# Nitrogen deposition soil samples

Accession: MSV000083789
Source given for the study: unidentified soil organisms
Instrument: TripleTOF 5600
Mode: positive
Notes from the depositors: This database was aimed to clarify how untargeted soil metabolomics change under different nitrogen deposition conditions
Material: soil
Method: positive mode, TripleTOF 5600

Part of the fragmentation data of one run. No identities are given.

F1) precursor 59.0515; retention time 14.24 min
42.014 : 263
43.021 : 1000
44.026 : 72
59.049 : 52

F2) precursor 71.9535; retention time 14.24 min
55.960 : 257
56.967 : 223
71.954 : 1000

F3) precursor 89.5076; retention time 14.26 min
55.937 : 305
71.931 : 45
72.939 : 77
81.939 : 1000
82.939 : 37
82.995 : 52

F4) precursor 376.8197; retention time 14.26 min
55.936 : 35
84.962 : 392
112.897 : 150
127.009 : 53
156.890 : 1000
157.902 : 415
172.865 : 372
186.903 : 290
201.890 : 134
230.890 : 895

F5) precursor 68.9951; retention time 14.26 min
40.026 : 34
41.030 : 41
55.770 : 34
55.936 : 1000

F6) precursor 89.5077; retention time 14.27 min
55.935 : 413
71.931 : 67
72.935 : 121
79.947 : 36
81.936 : 1000

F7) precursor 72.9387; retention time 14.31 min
41.045 : 75
42.018 : 76
43.004 : 202
43.021 : 1000
43.057 : 154
45.037 : 167
49.990 : 270
55.056 : 425
55.936 : 176
57.033 : 155
58.041 : 157
72.936 : 188

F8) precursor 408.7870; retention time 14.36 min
101.060 : 46
128.873 : 155
143.859 : 54
144.867 : 109
172.862 : 1000
200.863 : 279
201.866 : 150
202.872 : 302
214.920 : 111
215.796 : 89
216.800 : 223
216.887 : 45
217.049 : 45
217.854 : 67
218.866 : 269
230.901 : 207
244.780 : 118
246.806 : 190
252.870 : 48
260.915 : 269
261.045 : 195
262.891 : 49
273.794 : 75
274.799 : 564
276.792 : 50
302.814 : 53
318.795 : 540
363.792 : 260

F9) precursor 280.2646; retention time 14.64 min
57.073 : 45
58.075 : 45
66.044 : 34
93.035 : 63
100.933 : 74
101.060 : 40
117.934 : 114
118.945 : 59
121.029 : 96
122.032 : 128
135.947 : 119
149.023 : 1000
150.027 : 706
172.860 : 52
177.985 : 30
201.881 : 32
202.896 : 89
